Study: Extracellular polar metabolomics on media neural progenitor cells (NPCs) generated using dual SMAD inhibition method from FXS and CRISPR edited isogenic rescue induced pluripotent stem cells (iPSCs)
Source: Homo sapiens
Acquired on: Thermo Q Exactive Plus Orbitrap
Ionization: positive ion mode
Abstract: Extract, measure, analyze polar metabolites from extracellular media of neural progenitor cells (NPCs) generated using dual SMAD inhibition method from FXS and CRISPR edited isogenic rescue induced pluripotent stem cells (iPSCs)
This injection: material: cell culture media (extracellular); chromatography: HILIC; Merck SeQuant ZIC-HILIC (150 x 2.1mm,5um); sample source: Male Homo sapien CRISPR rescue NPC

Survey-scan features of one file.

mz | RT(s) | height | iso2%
334.729 | 113 | 9.2e4 | -
485.289 | 114 | 3.1e5 | -
293.222 | 114 | 2.8e5 | -
293.191 | 114 | 2.3e5 | -
300.199 | 114 | 1.3e5 | -
348.201 | 116 | 5.4e5 | -
570.386 | 116 | 4.3e5 | -
719.469 | 116 | 3.1e5 | -
553.407 | 116 | 2.1e5 | -
112.327 | 116 | 1.6e5 | -
703.375 | 116 | 1.6e5 | -
720.382 | 116 | 1.4e5 | -
701.455 | 116 | 1.4e5 | -
677.444 | 116 | 1.3e5 | -
671.439 | 116 | 1.3e5 | -
740.030 | 116 | 1.1e5 | -
537.412 | 116 | 9.7e4 | -
776.504 | 116 | 9.1e4 | -
304.175 | 117 | 5.6e5 | -
415.211 | 117 | 2.8e5 | -
765.498 | 117 | 2.3e5 | -
306.217 | 117 | 1.9e5 | -
421.317 | 117 | 1.8e5 | -
727.474 | 117 | 1.6e5 | -
392.228 | 117 | 1.5e5 | -
287.149 | 117 | 1.5e5 | -
702.042 | 117 | 1.4e5 | -
747.488 | 117 | 1.3e5 | -
758.493 | 117 | 1.3e5 | -
291.207 | 117 | 1.2e5 | -
760.404 | 117 | 1.2e5 | -
440.312 | 117 | 9.4e4 | -
309.217 | 118 | 2.1e5 | -
718.468 | 118 | 1.9e5 | -
717.467 | 118 | 1.6e5 | -
703.459 | 118 | 1.6e5 | -
716.467 | 118 | 1.4e5 | -
734.060 | 118 | 1.2e5 | -
732.388 | 118 | 1.2e5 | -
812.526 | 118 | 1.1e5 | -
381.286 | 120 | 5.3e5 | -
267.123 | 120 | 3.0e5 | -
121.065 | 120 | 2.6e5 | -
725.472 | 120 | 2.1e5 | -
730.475 | 120 | 2.0e5 | -
796.515 | 120 | 1.9e5 | -
708.464 | 120 | 1.7e5 | -
740.479 | 120 | 1.6e5 | -
721.472 | 120 | 1.6e5 | -
716.551 | 120 | 1.5e5 | -
749.487 | 120 | 1.5e5 | -
759.495 | 120 | 1.4e5 | -
775.409 | 120 | 1.4e5 | -
754.491 | 120 | 1.4e5 | -
748.394 | 120 | 1.3e5 | -
744.302 | 120 | 1.3e5 | -
728.974 | 120 | 1.3e5 | -
749.577 | 120 | 1.3e5 | -
725.557 | 120 | 1.2e5 | -
732.561 | 120 | 1.2e5 | -
709.378 | 120 | 1.2e5 | -
762.498 | 120 | 9.6e4 | -
763.491 | 120 | 9.6e4 | -
725.926 | 120 | 9.5e4 | -
692.285 | 120 | 9.3e4 | -
736.479 | 121 | 2.9e5 | -
726.474 | 121 | 2.0e5 | -
768.498 | 121 | 1.8e5 | -
712.464 | 121 | 1.8e5 | -
692.450 | 121 | 1.7e5 | -
744.984 | 121 | 1.7e5 | -
757.491 | 121 | 1.6e5 | -
681.444 | 121 | 1.5e5 | -
737.393 | 121 | 1.4e5 | -
708.295 | 121 | 1.3e5 | -
753.573 | 121 | 1.3e5 | -
735.477 | 121 | 1.3e5 | -
725.304 | 121 | 1.2e5 | -
719.304 | 121 | 1.2e5 | -
748.571 | 121 | 1.1e5 | -
720.470 | 123 | 1.9e5 | -
693.453 | 123 | 1.8e5 | -
765.588 | 123 | 1.7e5 | -
769.592 | 123 | 1.4e5 | -
743.484 | 123 | 1.4e5 | -
724.137 | 123 | 1.3e5 | -
753.403 | 123 | 1.3e5 | -
634.402 | 123 | 1.2e5 | -
730.933 | 123 | 1.1e5 | -
764.495 | 124 | 2.2e5 | -
243.183 | 124 | 2.0e5 | -
183.078 | 124 | 1.8e5 | -
741.396 | 124 | 1.5e5 | -
283.117 | 124 | 1.4e5 | -
724.385 | 124 | 1.4e5 | -
263.149 | 124 | 1.3e5 | -
420.202 | 124 | 1.0e5 | -
288.253 | 126 | 4.2e5 | -
158.154 | 126 | 3.2e5 | -
741.483 | 126 | 1.8e5 | -
284.206 | 126 | 1.6e5 | -
753.485 | 126 | 1.3e5 | -
401.159 | 126 | 1.2e5 | -
599.380 | 126 | 1.2e5 | -
761.496 | 126 | 1.2e5 | -
704.543 | 126 | 1.1e5 | -
751.396 | 126 | 1.0e5 | -
736.563 | 126 | 1.0e5 | -
621.393 | 126 | 9.8e4 | -
403.175 | 126 | 8.8e4 | -
747.566 | 126 | 8.5e4 | -
223.154 | 127 | 2.1e5 | -
219.123 | 127 | 1.6e5 | -
745.485 | 127 | 1.5e5 | -
353.254 | 127 | 1.3e5 | -
735.391 | 127 | 1.1e5 | -
509.312 | 127 | 1.1e5 | -
229.199 | 127 | 7.6e4 | -
487.299 | 129 | 1.8e5 | -
715.551 | 129 | 1.3e5 | -
740.391 | 129 | 1.2e5 | -
701.372 | 129 | 1.2e5 | -
115.076 | 129 | 9.0e4 | -
128.954 | 129 | 8.4e4 | -
163.133 | 129 | 7.0e4 | -
137.096 | 129 | 6.0e4 | -
421.259 | 130 | 3.4e5 | -
443.272 | 130 | 2.7e5 | -
465.285 | 130 | 2.3e5 | -
586.362 | 130 | 1.7e5 | -
251.185 | 130 | 1.6e5 | -
423.275 | 130 | 1.5e5 | -
824.484 | 130 | 1.4e5 | -
377.233 | 130 | 1.4e5 | -
784.488 | 130 | 1.3e5 | -
95.086 | 130 | 8.3e4 | -
101.060 | 130 | 7.5e4 | -
608.385 | 131 | 5.4e5 | -
692.406 | 131 | 5.0e5 | -
782.473 | 131 | 3.7e5 | -
652.411 | 131 | 3.6e5 | -
736.432 | 131 | 3.6e5 | -
399.246 | 131 | 2.9e5 | -
696.436 | 131 | 2.8e5 | -
780.458 | 131 | 2.7e5 | -
740.462 | 131 | 1.8e5 | -
601.037 | 131 | 1.7e5 | -
732.476 | 131 | 1.3e5 | -
401.261 | 131 | 1.3e5 | -
390.733 | 131 | 1.1e5 | -
169.086 | 131 | 9.4e4 | -
760.460 | 133 | 4.8e5 | -
557.011 | 133 | 2.8e5 | -
512.985 | 133 | 2.2e5 | -
571.687 | 133 | 2.2e5 | -
123.081 | 133 | 2.1e5 | -
826.500 | 133 | 1.7e5 | -
498.310 | 133 | 1.5e5 | -
616.048 | 133 | 8.4e4 | -
155.107 | 133 | 7.1e4 | -
140.071 | 133 | 7.0e4 | -
542.336 | 134 | 3.4e5 | -
527.661 | 134 | 3.1e5 | -
183.102 | 134 | 1.1e5 | -
109.101 | 134 | 1.1e5 | -
287.081 | 134 | 9.4e4 | -
848.513 | 134 | 9.2e4 | -
399.177 | 134 | 8.2e4 | -
230.248 | 134 | 8.2e4 | -
562.343 | 136 | 5.4e5 | -
228.196 | 136 | 4.4e5 | -
540.330 | 136 | 3.6e5 | -
804.487 | 136 | 2.1e5 | -
196.133 | 136 | 1.9e5 | -
274.274 | 136 | 1.8e5 | -
496.304 | 136 | 1.3e5 | -
394.222 | 136 | 1.0e5 | -
279.159 | 136 | 8.4e4 | -
516.301 | 137 | 4.6e5 | -
472.275 | 137 | 3.1e5 | -
244.191 | 137 | 2.7e5 | -
179.064 | 137 | 1.6e5 | -
518.819 | 137 | 1.3e5 | -
209.138 | 137 | 1.3e5 | -
304.248 | 137 | 1.3e5 | -
546.488 | 137 | 8.6e4 | -
165.031 | 139 | 2.1e5 | -
193.144 | 139 | 1.3e5 | -
343.295 | 139 | 1.3e5 | -
190.090 | 139 | 9.1e4 | -
204.087 | 139 | 7.5e4 | -
197.165 | 140 | 5.5e5 | -
156.138 | 140 | 1.8e5 | -
417.154 | 140 | 1.3e5 | -
371.227 | 140 | 1.3e5 | -
241.154 | 140 | 1.1e5 | -
462.212 | 140 | 1.0e5 | -
265.112 | 140 | 8.7e4 | -
335.130 | 140 | 8.1e4 | -
383.217 | 140 | 6.4e4 | -
131.086 | 142 | 1.8e5 | -
389.257 | 142 | 1.8e5 | -
428.249 | 142 | 1.8e5 | -
422.374 | 142 | 9.9e4 | -
277.199 | 142 | 8.8e4 | -
190.050 | 142 | 5.9e4 | -
255.120 | 143 | 1.8e5 | -
212.164 | 143 | 1.4e5 | -
221.170 | 143 | 1.3e5 | -
188.143 | 143 | 1.2e5 | -
239.139 | 144 | 4.7e5 | -
116.071 | 144 | 3.6e5 | -
188.037 | 144 | 2.2e5 | -
172.133 | 144 | 2.2e5 | -
306.264 | 144 | 1.8e5 | -
230.140 | 144 | 1.8e5 | -
153.066 | 144 | 1.0e5 | -
194.081 | 146 | 4.2e5 | -
128.107 | 146 | 2.6e5 | -
256.175 | 146 | 2.5e5 | -
186.112 | 146 | 1.5e5 | -
717.366 | 146 | 1.4e5 | -
125.082 | 146 | 1.3e5 | -
149.092 | 146 | 1.2e5 | -
138.091 | 146 | 1.0e5 | -
136.022 | 146 | 9.3e4 | -
189.123 | 146 | 8.8e4 | -
102.055 | 146 | 8.7e4 | -
170.117 | 146 | 7.6e4 | -
474.290 | 147 | 3.3e5 | -
177.112 | 147 | 1.6e5 | -
141.066 | 147 | 1.4e5 | -
194.085 | 147 | 1.3e5 | -
805.418 | 147 | 1.0e5 | -
106.087 | 147 | 9.8e4 | -
497.235 | 149 | 4.5e5 | -
518.317 | 149 | 3.9e5 | -
541.262 | 149 | 3.5e5 | -
488.270 | 149 | 3.0e5 | -
490.286 | 149 | 2.6e5 | -
467.301 | 149 | 2.4e5 | -
629.314 | 149 | 2.4e5 | -
440.321 | 149 | 2.3e5 | -
680.406 | 149 | 2.2e5 | -
503.311 | 149 | 2.2e5 | -
204.138 | 149 | 1.9e5 | -
532.296 | 149 | 1.8e5 | -
533.340 | 149 | 1.8e5 | -
382.279 | 149 | 1.6e5 | -
525.325 | 149 | 1.5e5 | -
481.298 | 149 | 1.5e5 | -
400.254 | 149 | 1.4e5 | -
356.227 | 149 | 9.5e4 | -
525.230 | 150 | 4.2e5 | -
444.243 | 150 | 3.1e5 | -
102.128 | 150 | 2.9e5 | -
326.180 | 150 | 2.9e5 | -
133.086 | 150 | 2.9e5 | -
400.217 | 150 | 2.8e5 | -
502.285 | 150 | 2.2e5 | -
701.335 | 150 | 1.9e5 | -
578.338 | 150 | 1.9e5 | -
282.114 | 150 | 1.7e5 | -
576.322 | 150 | 1.6e5 | -
165.102 | 150 | 1.6e5 | -
384.222 | 150 | 1.6e5 | -
583.272 | 150 | 1.5e5 | -
222.112 | 150 | 1.3e5 | -
789.386 | 150 | 1.1e5 | -
98.097 | 150 | 9.8e4 | -
212.118 | 151 | 3.8e5 | -
327.201 | 151 | 3.6e5 | -
370.207 | 151 | 3.6e5 | -
192.138 | 151 | 3.5e5 | -
358.207 | 151 | 3.1e5 | -
495.220 | 151 | 2.5e5 | -
84.081 | 151 | 2.5e5 | -
445.288 | 151 | 2.2e5 | -
311.169 | 151 | 2.1e5 | -
474.254 | 151 | 2.1e5 | -
150.077 | 151 | 2.0e5 | -
296.135 | 151 | 2.0e5 | -
141.006 | 151 | 2.0e5 | -
505.304 | 151 | 1.9e5 | -
345.231 | 151 | 1.7e5 | -
489.313 | 151 | 1.7e5 | -
479.188 | 151 | 1.5e5 | -
101.108 | 151 | 1.4e5 | -
518.280 | 151 | 1.4e5 | -
269.101 | 151 | 1.4e5 | -
220.133 | 151 | 1.2e5 | -
312.201 | 151 | 1.2e5 | -
180.102 | 151 | 9.6e4 | -
80.050 | 153 | 4.2e5 | -
511.326 | 153 | 2.0e5 | -
98.060 | 153 | 2.0e5 | -
194.092 | 153 | 1.9e5 | -
745.362 | 153 | 1.8e5 | -
182.033 | 153 | 1.6e5 | -
211.180 | 153 | 1.5e5 | -
577.366 | 153 | 1.5e5 | -
666.389 | 153 | 1.4e5 | -
761.392 | 153 | 1.2e5 | -
333.094 | 153 | 1.2e5 | -
161.165 | 154 | 2.4e5 | -
657.309 | 154 | 2.2e5 | -
386.201 | 154 | 2.1e5 | -
296.037 | 154 | 1.8e5 | -
282.154 | 154 | 1.8e5 | -
160.076 | 154 | 1.8e5 | -
391.136 | 154 | 1.4e5 | -
548.327 | 156 | 5.2e5 | -
481.204 | 156 | 5.1e5 | -
349.125 | 156 | 4.9e5 | -
284.170 | 156 | 4.6e5 | -
79.055 | 156 | 4.5e5 | -
569.256 | 156 | 4.4e5 | -
613.282 | 156 | 3.3e5 | -
407.167 | 156 | 3.2e5 | -
585.288 | 156 | 3.1e5 | -
414.233 | 156 | 3.0e5 | -
458.259 | 156 | 2.9e5 | -
546.312 | 156 | 2.5e5 | -
477.309 | 156 | 2.4e5 | -
673.340 | 156 | 2.3e5 | -
430.228 | 156 | 2.3e5 | -
539.246 | 156 | 2.1e5 | -
461.278 | 156 | 2.0e5 | -
318.246 | 156 | 2.0e5 | -
433.283 | 156 | 2.0e5 | -
298.034 | 156 | 1.4e5 | -
488.306 | 156 | 1.4e5 | -
509.199 | 156 | 1.4e5 | -
454.212 | 156 | 1.4e5 | -
393.151 | 157 | 5.5e5 | -
437.178 | 157 | 5.1e5 | -
114.130 | 157 | 4.9e5 | -
592.353 | 157 | 3.9e5 | -
267.144 | 157 | 3.7e5 | -
356.191 | 157 | 3.2e5 | -
114.070 | 157 | 3.0e5 | -
244.290 | 157 | 2.7e5 | -
555.352 | 157 | 2.2e5 | -
114.073 | 157 | 2.2e5 | -
724.432 | 157 | 1.9e5 | -
312.165 | 157 | 1.9e5 | -
417.252 | 157 | 1.9e5 | -
340.196 | 157 | 1.8e5 | -
377.120 | 157 | 1.0e5 | -
410.186 | 157 | 9.5e4 | -
187.126 | 159 | 4.1e5 | -
446.259 | 159 | 2.5e5 | -
133.076 | 159 | 2.1e5 | -
94.065 | 159 | 2.1e5 | -
546.488 | 159 | 1.4e5 | -
164.057 | 159 | 1.2e5 | -
635.485 | 159 | 1.0e5 | -
83.061 | 160 | 5.3e5 | -
172.097 | 160 | 4.0e5 | -
363.141 | 160 | 3.0e5 | -
114.055 | 160 | 3.0e5 | -
636.379 | 160 | 2.6e5 | -
254.159 | 160 | 2.5e5 | -
112.076 | 160 | 2.3e5 | -
498.363 | 160 | 1.9e5 | -
217.104 | 160 | 1.9e5 | -
342.175 | 160 | 1.9e5 | -
696.437 | 160 | 1.6e5 | -
181.026 | 160 | 1.6e5 | -
372.318 | 160 | 1.6e5 | -
296.170 | 160 | 1.5e5 | -
586.291 | 160 | 1.3e5 | -
738.446 | 160 | 1.1e5 | -
263.081 | 160 | 8.7e4 | -
519.293 | 160 | 7.8e4 | -
453.209 | 161 | 5.3e5 | -
91.055 | 161 | 4.5e5 | -
319.115 | 161 | 3.4e5 | -
451.193 | 161 | 2.6e5 | -
138.091 | 161 | 2.3e5 | -
347.110 | 161 | 1.9e5 | -
289.125 | 161 | 1.6e5 | -
142.159 | 161 | 1.4e5 | -
303.141 | 161 | 1.3e5 | -
188.128 | 161 | 1.3e5 | -
431.267 | 161 | 1.2e5 | -
498.239 | 161 | 1.1e5 | -
301.205 | 161 | 8.0e4 | -
280.175 | 161 | 7.8e4 | -
143.039 | 163 | 1.4e5 | -
717.366 | 164 | 1.9e5 | -
126.091 | 164 | 1.2e5 | -
279.159 | 164 | 1.2e5 | -
405.199 | 164 | 8.2e4 | -
500.379 | 166 | 8.5e4 | -
249.144 | 166 | 7.9e4 | -
423.274 | 166 | 7.6e4 | -
118.091 | 166 | 7.5e4 | -
784.488 | 167 | 8.0e4 | -
98.097 | 167 | 7.5e4 | -
